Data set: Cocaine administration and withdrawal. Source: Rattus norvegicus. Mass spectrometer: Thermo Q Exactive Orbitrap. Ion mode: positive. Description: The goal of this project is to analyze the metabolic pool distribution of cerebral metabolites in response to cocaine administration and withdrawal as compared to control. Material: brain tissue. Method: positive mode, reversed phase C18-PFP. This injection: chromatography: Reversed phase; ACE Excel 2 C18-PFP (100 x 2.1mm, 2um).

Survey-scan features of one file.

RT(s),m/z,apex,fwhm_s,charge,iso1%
342,623.1,4.1e4,3,-,-
342,627.4,3.6e4,3,-,-
342,366.4,3.5e4,3,-,-
342,502.3,3.2e4,10,-,-
342,331.3,1.1e5,2,-,-
342,613.5,6.8e4,18,-,-
342,281.1,5.9e4,3,-,-
342,616.4,5.7e4,3,1,63
342,298.2,5.5e4,3,-,-
342,975.7,4.8e4,2,-,-
342,744.4,4.8e4,2,-,-
342,584.2,4.7e4,3,-,-
342,604.6,4.6e4,3,-,-
342,458.3,4.5e4,3,-,-
342,692.4,4.0e4,2,-,-
342,624.1,3.8e4,3,-,-
342,568.2,3.8e4,6,-,-
342,560.7,3.7e4,2,1,54
342,654.4,5.1e4,2,1,50
342,716.5,4.8e4,5,-,-
342,303.3,4.6e4,4,-,-
342,649.0,4.3e4,3,-,-
342,566.4,4.2e4,4,-,-
342,453.4,3.3e4,3,-,-
343,548.1,6.7e4,2,1,44
343,187.1,3.4e4,24,-,-
344,96.9,1.5e5,2,-,-
344,164.9,7.1e4,7,-,-
344,196.0,3.4e4,8,-,-
344,380.7,1.4e5,2,-,-
344,721.3,1.1e5,2,1,46
344,381.3,6.5e4,3,-,-
344,720.6,4.3e4,3,-,-
344,308.2,4.1e4,5,-,-
344,780.3,3.4e4,5,-,-
345,370.2,1.1e5,2,-,-
345,361.2,6.6e4,3,-,-
345,440.2,4.6e4,3,-,-
346,324.2,9.2e4,2,-,-
346,329.3,6.6e4,3,-,-
346,369.2,5.1e4,4,-,-
346,362.2,4.8e4,6,-,-
346,307.4,3.6e4,3,-,-
346,315.1,8.5e4,2,-,-
347,462.4,3.2e4,5,-,-
347,332.1,9.4e4,2,1,24
348,645.7,3.2e4,4,-,-
348,288.8,4.7e4,3,-,-
348,385.3,4.4e4,5,-,-
348,876.6,4.0e4,9,1,78
348,639.4,4.0e4,4,-,-
348,478.3,3.9e4,3,-,-
348,758.5,3.7e4,5,-,-
348,569.4,3.2e4,3,-,-
349,716.3,1.3e5,3,1,55
349,598.4,7.8e4,3,-,-
349,780.6,6.6e4,3,1,41
349,615.6,5.5e4,4,-,-
349,384.7,4.7e4,2,-,-
349,920.5,4.5e4,2,-,-
349,365.3,4.2e4,3,1,40
349,582.3,4.2e4,6,-,-
349,680.1,4.2e4,3,-,-
349,663.3,3.8e4,7,1,62
349,693.5,3.7e4,5,-,-
349,461.4,3.5e4,5,-,-
349,557.3,3.5e4,3,-,-
349,380.1,3.3e4,2,-,-
349,477.3,3.2e4,14,-,-
349,599.4,1.0e5,3,1,49
349,375.1,8.7e4,3,-,-
349,374.2,6.9e4,3,-,-
349,556.9,6.5e4,2,-,-
349,638.5,5.7e4,2,-,-
349,387.3,5.6e4,3,-,-
349,591.4,5.5e4,5,-,-
349,676.3,5.4e4,2,-,-
349,671.7,5.2e4,2,-,-
349,880.6,4.8e4,4,-,-
349,596.4,4.6e4,8,-,-
349,602.4,4.6e4,9,-,-
349,586.1,4.5e4,7,-,-
349,203.1,4.4e4,15,-,-
349,408.4,4.0e4,2,-,-
349,642.1,4.0e4,4,-,-
349,383.3,3.9e4,6,-,-
349,672.6,3.8e4,5,-,-
349,915.1,3.6e4,2,-,-
349,916.6,3.6e4,4,1,91
349,908.9,3.4e4,6,1,62
349,551.3,3.4e4,3,-,-
349,626.3,3.3e4,9,-,-
349,905.6,3.3e4,6,1,53
349,479.4,3.3e4,11,-,-
349,869.6,3.3e4,3,-,-
349,386.3,3.2e4,7,-,-
350,815.7,1.1e5,2,1,53
350,417.3,7.3e4,2,-,-
350,355.3,7.1e4,2,1,32
350,405.5,7.0e4,2,-,-
350,466.7,6.4e4,3,-,-
350,637.6,6.4e4,4,-,-
350,284.4,6.0e4,2,-,-
350,793.2,5.7e4,2,1,45
350,882.8,5.1e4,4,1,71
350,909.4,4.8e4,4,-,-
350,581.8,4.8e4,3,-,-
350,397.0,4.1e4,2,-,-
350,675.4,3.7e4,5,-,-
350,641.2,3.7e4,6,-,-
350,406.4,3.2e4,6,-,-
350,632.3,1.2e5,4,1,61
350,350.3,6.0e4,2,-,-
350,268.5,4.5e4,9,-,-
350,605.5,4.0e4,3,-,-
350,642.4,3.9e4,10,-,-
350,715.6,3.9e4,3,-,-
351,114.2,6.7e4,18,-,-
351,160.4,5.9e4,2,-,-
351,864.7,3.8e4,8,-,-
351,399.3,3.7e4,4,-,-
351,682.5,3.7e4,8,1,70
351,389.2,3.5e4,5,-,-
351,902.4,3.3e4,4,-,-
351,643.3,3.2e4,4,-,-
351,369.0,5.9e4,5,-,-
351,372.2,5.0e4,6,-,-
351,620.3,5.0e4,3,-,-
351,327.3,4.5e4,3,-,-
351,373.0,4.5e4,5,-,-
351,612.3,4.3e4,6,-,-
351,903.9,3.7e4,4,-,-
351,517.6,3.6e4,3,-,-
351,709.5,3.6e4,5,1,60
351,587.4,3.4e4,5,-,-
352,167.1,1.3e5,9,1,15
352,627.3,9.3e4,2,1,49
352,621.3,8.7e4,2,1,43
352,619.4,7.5e4,3,-,-
352,881.9,7.3e4,7,-,-
352,629.3,6.8e4,4,1,52
352,618.5,6.6e4,3,-,-
352,478.7,6.0e4,3,-,-
352,283.2,5.0e4,5,-,-
352,884.9,4.9e4,2,1,71
352,631.5,4.6e4,6,-,-
352,603.5,4.6e4,5,-,-
352,887.6,4.5e4,5,-,-
352,728.3,4.3e4,3,1,47
352,191.2,3.8e4,23,-,-
352,722.4,3.5e4,2,-,-
352,592.4,3.5e4,5,1,61
352,609.4,1.3e5,8,-,-
352,390.4,1.1e5,2,-,-
352,371.1,1.1e5,3,-,-
352,889.9,6.4e4,2,1,77
352,407.4,5.6e4,3,-,-
352,865.6,4.8e4,4,-,-
352,491.4,4.3e4,5,-,-
352,379.2,4.2e4,5,-,-
352,945.2,4.2e4,3,-,-
352,955.5,4.1e4,6,-,-
352,492.6,4.1e4,2,-,-
352,714.5,4.0e4,4,-,-
352,505.2,3.6e4,3,-,-
352,935.0,3.3e4,4,-,-
352,614.4,3.3e4,4,-,-
352,890.5,4.3e4,5,-,-
353,737.5,7.0e4,2,-,-
353,750.5,5.5e4,3,1,42
355,660.2,4.5e4,7,-,-
355,200.2,3.2e4,6,-,-
355,205.1,6.0e4,18,-,-
355,256.8,8.0e4,4,-,-
355,282.7,5.7e4,3,-,-
356,450.3,1.4e5,2,-,-
356,882.4,1.1e5,3,1,47
356,452.7,4.3e4,1,-,-
356,416.6,4.0e4,4,-,-
356,467.9,4.7e4,2,-,-
356,497.0,4.4e4,4,1,41
357,881.6,8.4e4,3,-,-
357,453.3,7.8e4,5,-,-
357,743.6,6.3e4,4,-,-
357,459.2,4.6e4,3,-,-
357,408.0,4.3e4,3,-,-
357,510.2,4.2e4,3,-,-
357,742.4,3.9e4,7,-,-
357,615.0,3.5e4,3,-,-
357,686.6,3.4e4,3,-,-
357,611.5,8.9e4,3,-,-
357,681.2,5.7e4,3,-,-
357,798.8,5.4e4,3,-,-
357,408.7,5.3e4,4,-,-
357,674.3,4.9e4,3,-,-
358,826.5,1.4e5,2,1,61
358,264.4,1.1e5,3,-,-
358,689.7,9.2e4,1,-,-
358,627.6,7.1e4,3,-,-
358,682.0,7.1e4,2,-,-
